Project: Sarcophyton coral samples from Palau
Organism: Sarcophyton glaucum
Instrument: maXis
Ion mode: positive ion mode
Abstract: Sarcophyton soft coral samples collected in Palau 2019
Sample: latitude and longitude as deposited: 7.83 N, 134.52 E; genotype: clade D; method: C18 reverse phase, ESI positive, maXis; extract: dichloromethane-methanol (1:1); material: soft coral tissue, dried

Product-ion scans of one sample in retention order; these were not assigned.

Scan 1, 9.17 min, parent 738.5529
"Mass","Relative intensity"
"81.0407","64"
"93.0415","63"
"95.0588","65"
"109.0743","78"
"146.9602","122"
"184.0551","1000"
"243.1933","97"
"260.2251","413"
"261.2290","141"
"278.2376","130"
"280.2502","209"
"293.2739","167"
"309.2296","74"
"361.2651","362"
"376.3084","101"
"394.3311","129"
"425.0941","95"
"428.3696","332"
"457.1202","127"
"494.4681","60"
"510.4647","65"
"522.4647","101"
"533.4963","116"
"534.4928","60"
"540.4723","135"
"541.4786","73"
"555.4736","81"
"558.4883","183"
"613.5504","73"
"679.4677","395"
"680.4673","186"
"681.4779","87"
"735.5019","99"
"736.5185","96"
"736.5740","69"
"738.5427","252"

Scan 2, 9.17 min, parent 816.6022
"Mass","Relative intensity"
"86.0698","13"
"104.0811","198"
"132.0789","91"
"146.9611","14"
"147.0964","10"
"178.0898","22"
"184.0544","181"
"185.0593","19"
"315.1444","9"
"321.3014","13"
"339.1874","15"
"361.2677","10"
"472.3589","15"
"482.3343","8"
"499.3369","162"
"500.3391","39"
"501.3481","10"
"560.3572","10"
"591.4974","8"
"624.4430","10"
"625.4505","11"
"635.5363","14"
"745.4886","21"
"746.4939","23"
"757.5247","9"
"759.5226","19"
"760.5385","13"
"761.5386","9"
"798.5931","279"
"799.5942","127"
"800.5976","54"
"801.5978","8"
"813.5372","20"
"813.6231","21"
"814.5902","199"
"816.6017","1000"

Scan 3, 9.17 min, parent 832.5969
"Mass","Relative intensity"
"104.0802","228"
"132.0791","331"
"184.0552","303"
"276.1318","93"
"335.1466","44"
"348.1566","113"
"355.1755","45"
"472.3606","123"
"473.3657","39"
"515.3322","43"
"544.3824","213"
"545.3849","63"
"575.4286","48"
"584.4152","107"
"585.4307","52"
"624.4476","311"
"625.4514","167"
"626.4556","48"
"664.4837","61"
"665.4934","209"
"666.4607","435"
"667.4645","213"
"668.4684","66"
"706.4910","1000"
"707.4938","499"
"708.4973","173"
"746.5287","141"
"747.5253","66"
"786.5504","40"
"798.5935","56"
"814.5875","155"
"815.5900","94"
"829.5678","46"
"830.5296","53"
"830.5759","64"
"832.5985","880"

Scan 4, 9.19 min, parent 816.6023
"Mass","Relative intensity"
"104.0805","191"
"105.0853","10"
"121.0774","8"
"132.0789","84"
"133.0793","8"
"146.9608","20"
"178.0890","32"
"184.0553","179"
"185.0594","24"
"339.1877","11"
"348.1511","9"
"361.2647","14"
"462.1646","9"
"472.3676","16"
"490.3669","10"
"499.3369","159"
"500.3375","55"
"501.3383","22"
"591.5033","9"
"635.5336","8"
"687.4777","12"
"745.4844","22"
"746.4878","17"
"757.5092","11"
"759.5357","24"
"760.5406","14"
"763.5097","11"
"795.6062","8"
"798.5928","255"
"799.5965","147"
"800.6028","47"
"813.5648","24"
"813.6238","17"
"814.5875","276"
"814.7416","8"
"816.6017","1000"

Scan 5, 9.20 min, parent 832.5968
"Mass","Relative intensity"
"104.0806","264"
"132.0790","219"
"184.0547","338"
"185.0592","40"
"276.1315","78"
"335.1484","50"
"348.1578","170"
"349.1564","44"
"355.1819","40"
"390.2046","44"
"404.2208","54"
"418.2346","38"
"472.3641","58"
"544.3835","192"
"584.4165","63"
"598.4221","39"
"624.4480","268"
"625.4526","114"
"626.4581","44"
"665.4915","204"
"666.4617","587"
"667.4616","264"
"668.4678","60"
"706.4909","1000"
"707.4944","460"
"708.4912","133"
"746.5273","89"
"747.5219","36"
"786.5630","58"
"798.5898","43"
"814.5846","148"
"815.5875","96"
"829.5679","90"
"830.5660","64"
"830.6044","64"
"832.5957","891"

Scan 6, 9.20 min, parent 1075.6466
"Mass","Relative intensity"
"151.0581","8"
"184.0567","21"
"203.0550","8"
"203.0852","9"
"299.1510","9"
"311.2469","9"
"313.2657","13"
"314.2631","13"
"325.2064","8"
"339.1380","8"
"339.1909","9"
"340.1833","9"
"345.2563","9"
"367.1317","12"
"438.1699","8"
"518.4811","17"
"687.4880","9"
"707.4464","10"
"711.5111","8"
"724.4367","8"
"739.5544","11"
"771.5112","9"
"819.4016","14"
"821.4171","27"
"822.4133","10"
"888.6515","8"
"911.5764","21"
"912.5818","24"
"1071.6799","10"
"1072.7679","8"
"1072.8677","9"
"1073.6492","14"
"1075.6466","1000"

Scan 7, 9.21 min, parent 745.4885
"Mass","Relative intensity"
"84.9996","12"
"95.0595","6"
"124.9744","10"
"133.0762","6"
"135.0932","7"
"145.0287","6"
"161.1146","6"
"184.0549","405"
"185.0237","6"
"185.0585","24"
"201.1469","6"
"203.0358","7"
"239.2218","12"
"243.0681","10"
"313.2629","24"
"314.2677","5"
"321.3065","5"
"359.2523","5"
"369.2927","11"
"428.3682","143"
"429.3713","46"
"430.3696","6"
"475.3196","10"
"489.2437","67"
"490.2475","16"
"493.2740","8"
"497.3050","191"
"498.3076","51"
"499.3107","8"
"518.4874","7"
"687.4832","7"
"742.4998","7"
"742.5790","17"
"743.4980","11"
"743.5652","12"
"745.4883","1000"

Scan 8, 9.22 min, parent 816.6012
"Mass","Relative intensity"
"86.0681","8"
"104.0807","174"
"105.0837","18"
"132.0789","125"
"133.0825","9"
"137.0355","9"
"146.9588","15"
"178.0871","17"
"184.0545","189"
"185.0581","21"
"203.1620","10"
"447.2990","10"
"462.1599","15"
"472.3542","12"
"497.3092","9"
"499.3378","57"
"500.3344","18"
"558.3394","11"
"560.3538","10"
"745.4876","127"
"746.4948","71"
"747.4948","26"
"750.5444","9"
"757.5270","9"
"759.5341","28"
"760.5363","11"
"761.5350","8"
"763.5081","12"
"797.6368","10"
"798.5945","279"
"799.5933","178"
"800.5946","42"
"801.5974","17"
"813.5544","38"
"814.5890","392"
"816.6026","1000"

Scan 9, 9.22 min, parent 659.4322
"Mass","Relative intensity"
"85.0004","54"
"95.0589","37"
"145.0286","35"
"145.0799","27"
"149.1107","25"
"159.0966","32"
"213.1476","25"
"262.2397","28"
"283.1550","72"
"299.1475","24"
"313.1654","28"
"325.2031","29"
"327.2212","30"
"339.1830","41"
"341.2014","39"
"343.2148","41"
"355.1795","1000"
"356.1829","238"
"357.1908","88"
"371.1778","51"
"373.1875","31"
"401.2224","25"
"500.4786","138"
"501.4869","36"
"518.4908","161"
"519.4929","58"
"538.5181","36"
"627.4188","26"
"641.4398","340"
"642.4421","135"
"643.4434","42"
"656.4588","83"
"656.5463","326"
"657.4617","166"
"657.5522","155"
"659.4355","526"

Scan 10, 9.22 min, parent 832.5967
"Mass","Relative intensity"
"104.0805","265"
"132.0777","245"
"184.0541","327"
"276.1307","72"
"333.1600","49"
"348.1573","97"
"390.2098","57"
"391.2142","62"
"404.2240","52"
"472.3595","153"
"544.3818","172"
"545.3896","68"
"584.4107","122"
"585.4196","54"
"624.4429","273"
"625.4539","146"
"626.4608","60"
"665.4860","100"
"666.4586","814"
"667.4639","283"
"668.4598","87"
"706.4902","1000"
"707.4952","461"
"708.4926","106"
"745.4920","79"
"746.5228","56"
"786.5594","55"
"798.5964","83"
"799.5901","47"
"814.5847","189"
"815.5791","89"
"829.5397","73"
"829.5923","61"
"829.6484","70"
"830.5971","73"
"832.5974","946"

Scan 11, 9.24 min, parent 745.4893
"Mass","Relative intensity"
"84.9998","9"
"91.0103","6"
"184.0550","212"
"185.0231","6"
"185.0569","15"
"239.2233","12"
"305.1993","5"
"313.2644","28"
"314.2654","8"
"369.2905","5"
"428.3677","84"
"429.3722","23"
"469.1199","5"
"475.3249","9"
"489.2420","83"
"490.2471","29"
"491.2516","5"
"497.3065","196"
"498.3105","54"
"499.3132","12"
"742.5812","8"
"743.4951","7"
"743.5757","6"
"745.4886","1000"

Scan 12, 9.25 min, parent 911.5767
"Mass","Relative intensity"
"184.0549","5"
"313.2633","10"
"655.3301","22"
"656.3347","7"
"659.3624","56"
"660.3674","17"
"745.4894","12"
"749.5198","10"
"911.5750","1000"

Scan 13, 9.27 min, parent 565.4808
"Mass","Relative intensity"
"71.0556","14"
"81.0404","36"
"85.0718","25"
"95.0575","42"
"97.0744","13"
"105.0442","13"
"109.0749","29"
"119.0605","17"
"121.0755","13"
"123.0927","38"
"135.0946","41"
"137.1088","40"
"147.0941","31"
"151.1260","26"
"161.1138","21"
"175.1271","15"
"217.1792","68"
"218.1832","18"
"235.1898","47"
"236.1942","13"
"239.2206","44"
"257.2361","40"
"275.2462","14"
"282.2675","40"
"309.2316","165"
"310.2334","25"
"310.3038","32"
"313.2639","1000"
"314.2672","215"
"315.2718","26"
"507.3797","15"
"547.4694","60"
"548.4750","39"
"562.4426","19"
"563.3801","21"
"563.4191","34"

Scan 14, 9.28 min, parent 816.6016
"Mass","Relative intensity"
"104.0809","203"
"105.0871","18"
"132.0797","133"
"133.0805","9"
"146.9586","18"
"149.0740","12"
"178.0921","13"
"184.0551","179"
"185.0580","26"
"290.2403","10"
"321.3104","9"
"339.1843","14"
"361.2639","9"
"371.1778","10"
"391.1944","10"
"464.1451","9"
"472.3585","12"
"499.3370","53"
"500.3411","34"
"635.5363","18"
"636.5509","9"
"745.4822","13"
"746.4902","10"
"758.5306","11"
"759.5298","39"
"760.5468","28"
"763.5052","13"
"798.5918","278"
"799.5920","135"
"800.5983","32"
"801.6044","20"
"813.5668","34"
"813.6315","17"
"814.5885","488"
"814.7064","14"
"816.6006","1000"

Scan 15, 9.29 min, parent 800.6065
"Mass","Relative intensity"
"86.0676","10"
"104.0804","212"
"105.0834","10"
"132.0786","96"
"133.0798","6"
"178.0879","20"
"184.0548","232"
"185.0584","31"
"186.0603","7"
"472.3603","14"
"544.3649","8"
"797.6309","14"
"798.6412","7"
"800.6067","1000"

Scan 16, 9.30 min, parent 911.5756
"Mass","Relative intensity"
"104.0806","30"
"135.0924","8"
"184.0546","18"
"259.1568","17"
"313.2686","7"
"314.2655","9"
"339.1827","10"
"343.1797","9"
"359.1814","6"
"365.0978","6"
"371.1761","6"
"415.1697","20"
"471.2374","16"
"510.3979","9"
"515.2554","8"
"527.3011","21"
"563.2224","6"
"607.2643","6"
"619.2859","8"
"655.3301","31"
"656.3311","8"
"659.3626","62"
"660.3707","19"
"675.3671","7"
"683.5208","9"
"709.5994","6"
"731.4080","6"
"749.5255","13"
"851.5576","7"
"907.5965","6"
"908.5977","6"
"908.6577","6"
"909.5646","11"
"909.6215","15"
"909.7441","8"
"911.5764","1000"

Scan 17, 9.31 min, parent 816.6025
"Mass","Relative intensity"
"86.0678","20"
"104.0809","271"
"105.0839","25"
"132.0793","118"
"133.0794","15"
"138.0691","16"
"146.9605","28"
"161.1098","21"
"178.0898","20"
"184.0554","165"
"185.0568","17"
"186.0611","13"
"275.2239","12"
"291.2202","13"
"308.2546","12"
"321.3049","12"
"328.3108","22"
"355.1845","13"
"472.3634","14"
"493.2773","16"
"499.3374","66"
"500.3379","40"
"602.5501","19"
"635.5308","21"
"636.5536","19"
"757.5170","18"
"759.5307","62"
"760.5361","29"
"763.5279","14"
"798.5909","290"
"799.5950","147"
"800.6011","45"
"813.5620","29"
"813.6263","25"
"814.5878","619"
"816.6013","1000"

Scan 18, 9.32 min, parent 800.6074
"Mass","Relative intensity"
"86.0683","7"
"104.0806","207"
"105.0832","6"
"124.9755","7"
"132.0786","91"
"133.0822","7"
"178.0876","16"
"184.0545","258"
"185.0584","29"
"186.0596","6"
"309.2316","6"
"472.3604","13"
"544.3594","8"
"797.6294","17"
"798.6349","12"
"800.6065","1000"

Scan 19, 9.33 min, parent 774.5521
"Mass","Relative intensity"
"184.0549","157"
"185.0585","10"
"346.2635","15"
"494.3036","7"
"594.4824","6"
"612.4955","15"
"613.4990","6"
"771.5087","36"
"772.5156","23"
"772.6154","10"
"774.5521","1000"

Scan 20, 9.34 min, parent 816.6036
"Mass","Relative intensity"
"86.0677","34"
"104.0805","294"
"113.1087","11"
"132.0788","174"
"133.0783","12"
"146.9593","19"
"178.0885","41"
"184.0554","159"
"224.1846","14"
"255.1959","15"
"309.2368","19"
"321.3079","12"
"448.3697","10"
"472.3589","22"
"493.2774","27"
"499.3390","29"
"500.3414","42"
"558.3615","11"
"569.3119","38"
"613.5501","12"
"629.5688","13"
"635.5336","23"
"636.5468","15"
"759.5294","39"
"760.5478","34"
"762.5585","10"
"763.5150","16"
"798.5897","264"
"799.5952","130"
"800.6089","30"
"813.5234","30"
"813.5558","28"
"813.6040","22"
"813.6415","19"
"814.5853","784"
"816.6019","1000"

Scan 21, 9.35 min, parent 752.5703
"Mass","Relative intensity"
"81.0406","186"
"95.0583","158"
"109.0754","114"
"123.0929","93"
"131.0623","76"
"133.0780","62"
"145.0792","126"
"147.0945","55"
"159.0964","89"
"173.1132","94"
"179.1606","243"
"231.1952","97"
"245.2124","127"
"257.2133","764"
"258.2169","161"
"263.2252","101"
"274.2406","477"
"275.2260","344"
"276.2283","73"
"280.2515","1000"
"281.2547","210"
"292.2528","157"
"376.3139","311"
"377.3164","78"
"394.3249","220"
"395.3287","68"
"508.4846","57"
"524.4797","85"
"536.4808","165"
"537.4842","84"
"554.4918","653"
"555.4955","270"
"556.5009","91"
"572.5028","389"
"573.5048","146"
"734.5618","88"

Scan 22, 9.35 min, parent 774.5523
"Mass","Relative intensity"
"184.0549","62"
"346.2634","16"
"494.3050","6"
"612.4973","16"
"613.5023","7"
"771.5016","8"
"772.5150","6"
"774.5524","1000"

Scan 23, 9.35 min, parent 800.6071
"Mass","Relative intensity"
"86.0680","8"
"104.0806","165"
"105.0838","10"
"132.0786","63"
"133.0801","7"
"178.0887","16"
"184.0548","273"
"185.0575","29"
"186.0582","5"
"472.3593","7"
"544.3692","8"
"797.5313","7"
"797.6329","18"
"798.6390","13"
"800.6075","1000"

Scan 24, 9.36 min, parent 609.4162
"Mass","Relative intensity"
"81.0413","31"
"83.0551","30"
"84.9994","675"
"95.0592","77"
"97.0730","41"
"109.0733","33"
"111.0915","40"
"121.0765","38"
"123.0919","31"
"125.0717","30"
"135.0927","35"
"144.0802","120"
"153.1413","52"
"171.0451","45"
"172.0308","123"
"177.1450","223"
"195.1566","231"
"225.0633","74"
"226.0627","34"
"239.2227","133"
"257.2362","138"
"275.2466","31"
"297.1950","1000"
"298.1995","95"
"338.1759","53"
"339.1835","897"
"340.1875","191"
"351.1499","38"
"353.1623","73"
"355.1787","75"
"356.2721","117"
"357.1956","34"
"546.3858","63"
"606.4050","228"
"607.4085","160"
"609.4175","831"

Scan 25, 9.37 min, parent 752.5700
"Mass","Relative intensity"
"81.0410","145"
"95.0584","162"
"109.0752","141"
"119.0606","72"
"123.0924","100"
"131.0623","103"
"133.0786","82"
"137.1096","68"
"145.0795","119"
"147.0947","78"
"159.0959","121"
"173.1126","99"
"179.1599","212"
"184.0544","89"
"231.1964","87"
"245.2124","127"
"257.2132","850"
"258.2157","179"
"263.2230","106"
"272.2250","69"
"274.2404","530"
"275.2247","331"
"280.2521","1000"
"281.2544","196"
"292.2530","151"
"376.3133","272"
"377.3181","97"
"394.3254","214"
"524.4771","70"
"536.4802","178"
"537.4793","84"
"554.4905","617"
"555.4952","219"
"572.5027","330"
"573.5048","158"
"734.5533","80"

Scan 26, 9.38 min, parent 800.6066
"Mass","Relative intensity"
"86.0681","10"
"104.0803","141"
"105.0848","9"
"124.9745","5"
"132.0786","63"
"133.0807","5"
"178.0878","13"
"184.0547","335"
"185.0571","32"
"186.0625","5"
"472.3549","8"
"544.3582","9"
"797.5241","5"
"797.6334","24"
"798.6387","10"
"800.6063","1000"

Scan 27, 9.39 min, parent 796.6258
"Mass","Relative intensity"
"86.0675","17"
"104.0804","155"
"124.9763","20"
"132.0785","69"
"178.0897","13"
"184.0549","1000"
"185.0585","68"
"794.6136","12"
"796.6215","66"

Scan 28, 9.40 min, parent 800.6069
"Mass","Relative intensity"
"86.0675","13"
"104.0804","200"
"105.0838","12"
"124.9756","7"
"132.0786","75"
"133.0820","6"
"178.0873","15"
"184.0547","407"
"185.0585","43"
"186.0591","7"
"283.0073","8"
"472.3564","14"
"544.3635","8"
"797.5201","9"
"797.6310","21"
"798.5345","9"
"798.6363","13"
"800.6073","1000"

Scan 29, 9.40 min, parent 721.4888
"Mass","Relative intensity"
"84.9988","7"
"91.0105","8"
"121.0782","6"
"135.0944","6"
"145.0800","6"
"147.0990","5"
"184.0548","114"
"185.0236","7"
"185.0594","14"
"186.0578","10"
"187.0620","5"
"203.0355","10"
"211.1900","12"
"285.2297","25"
"286.2343","5"
"309.2351","6"
"313.2622","9"
"327.2232","6"
"355.1813","7"
"371.2474","10"
"447.2944","13"
"469.2735","185"
"470.2773","43"
"471.2820","9"
"493.2741","81"
"494.2783","24"
"497.3034","7"
"497.3954","5"
"577.5471","6"
"718.5640","19"
"719.4960","24"
"719.5617","12"
"721.4878","1000"

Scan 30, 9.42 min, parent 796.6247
"Mass","Relative intensity"
"86.0680","13"
"104.0806","136"
"124.9758","20"
"132.0780","57"
"178.0887","11"
"184.0547","1000"
"185.0582","63"
"497.3947","19"
"793.6541","11"
"794.6146","12"
"796.6258","65"

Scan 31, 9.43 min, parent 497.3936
"Mass","Relative intensity"
"184.8700","6"
"253.0288","14"
"309.1002","6"
"365.1609","6"
"494.5679","7"
"497.3936","1000"

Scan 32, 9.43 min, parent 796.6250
"Mass","Relative intensity"
"104.0801","120"
"124.9753","23"
"132.0786","49"
"178.0882","16"
"184.0549","1000"
"185.0583","47"
"794.6091","12"
"796.6235","74"

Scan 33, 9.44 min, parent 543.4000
"Mass","Relative intensity"
"81.0399","27"
"133.0765","40"
"149.0734","32"
"159.0970","45"
"173.0727","29"
"175.1301","49"
"201.0709","177"
"227.1276","34"
"229.1459","38"
"249.1379","47"
"287.1498","37"
"359.2144","32"
"405.2840","29"
"429.3301","31"
"433.3206","37"
"443.3089","50"
"443.3494","84"
"444.3438","40"
"455.3425","83"
"459.3408","31"
"483.3371","302"
"484.3475","85"
"485.3426","41"
"497.3916","43"
"498.2814","29"
"499.2707","1000"
"500.2760","575"
"501.2805","104"
"517.2814","43"
"525.3916","49"
"526.3898","45"
"540.4130","66"
"540.5149","31"
"541.3893","123"
"541.5341","50"
"543.3992","874"

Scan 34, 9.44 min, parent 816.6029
"Mass","Relative intensity"
"86.0669","26"
"104.0805","225"
"132.0781","130"
"146.9595","50"
"147.0938","17"
"178.0836","23"
"183.1917","24"
"184.0540","827"
"185.0581","82"
"338.1721","20"
"339.1864","29"
"341.1992","70"
"448.1866","21"
"497.3963","51"
"498.3893","22"
"499.2695","18"
"508.2027","40"
"509.2106","27"
"613.5573","29"
"629.5466","33"
"630.5493","18"
"635.5471","35"
"636.5348","30"
"759.5359","152"
"760.5406","52"
"761.5446","16"
"763.5240","17"
"798.5913","311"
"799.5948","152"
"800.6078","63"
"801.5976","16"
"813.5062","33"
"813.5615","35"
"813.6395","39"
"814.5878","579"
"816.5998","1000"

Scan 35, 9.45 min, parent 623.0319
"Mass","Relative intensity"
"269.9247","49"
"287.9359","42"
"289.9310","55"
"331.9449","100"
"351.9510","82"
"353.9465","47"
"391.9672","36"
"393.9642","195"
"395.9597","43"
"413.9714","121"
"415.9663","123"
"455.9821","154"
"457.9795","46"
"475.9896","185"
"477.9860","334"
"540.0040","798"
"541.0055","105"
"558.0155","280"
"623.0319","1000"

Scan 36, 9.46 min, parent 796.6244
"Mass","Relative intensity"
"104.0808","97"
"124.9752","14"
"132.0783","40"
"178.0865","10"
"184.0547","1000"
"185.0576","61"
"793.6525","10"
"794.6168","10"
"796.6240","81"

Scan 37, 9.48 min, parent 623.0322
"Mass","Relative intensity"
"269.9250","52"
"274.9203","37"
"287.9341","41"
"289.9317","83"
"290.9153","40"
"291.9274","36"
"331.9448","95"
"351.9517","80"
"353.9461","45"
"357.1965","92"
"393.9642","201"
"395.9577","48"
"413.9720","121"
"415.9663","126"
"455.9837","182"
"457.9788","62"
"475.9899","208"
"477.9860","357"
"478.9796","46"
"540.0038","958"
"541.0072","101"
"558.0151","314"
"623.0314","1000"

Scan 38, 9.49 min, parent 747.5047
"Mass","Relative intensity"
"95.0569","7"
"107.0624","8"
"121.0762","6"
"135.0925","8"
"137.0733","6"
"147.0946","11"
"161.1123","12"
"173.1139","8"
"184.0550","394"
"185.0580","28"
"237.2047","7"
"243.0713","6"
"311.2505","19"
"312.2535","8"
"355.1738","6"
"359.2483","13"
"377.2274","8"
"383.3625","16"
"384.3663","6"
"392.2828","10"
"428.3679","31"
"429.3718","22"
"430.3777","6"
"473.3024","7"
"474.3129","6"
"493.2732","73"
"494.2757","25"
"495.2914","173"
"496.2951","48"
"497.2951","15"
"611.5407","11"
"744.5051","6"
"744.5855","23"
"745.4866","16"
"745.5828","18"
"747.5044","1000"

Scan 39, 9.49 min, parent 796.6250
"Mass","Relative intensity"
"86.0682","18"
"104.0806","93"
"124.9754","17"
"132.0785","43"
"178.0904","12"
"184.0547","1000"
"185.0585","69"
"794.6092","13"
"796.6228","72"

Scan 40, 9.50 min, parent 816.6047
"Mass","Relative intensity"
"86.0664","19"
"95.0588","27"
"104.0800","258"
"132.0794","94"
"146.9602","77"
"184.0545","887"
"185.0575","68"
"224.1875","22"
"339.1808","29"
"361.2722","18"
"499.3298","17"
"560.3467","19"
"613.5516","24"
"614.5688","18"
"629.5616","20"
"635.5361","57"
"636.5452","18"
"747.5054","101"
"748.5087","59"
"749.5164","31"
"755.5002","19"
"757.5281","24"
"759.5342","254"
"760.5359","116"
"761.5381","17"
"763.5161","33"
"798.5921","319"
"799.5982","157"
"800.6044","80"
"801.6040","19"
"813.5003","29"
"813.5634","83"
"813.6501","61"
"814.5870","426"
"814.7237","23"
"816.6025","1000"
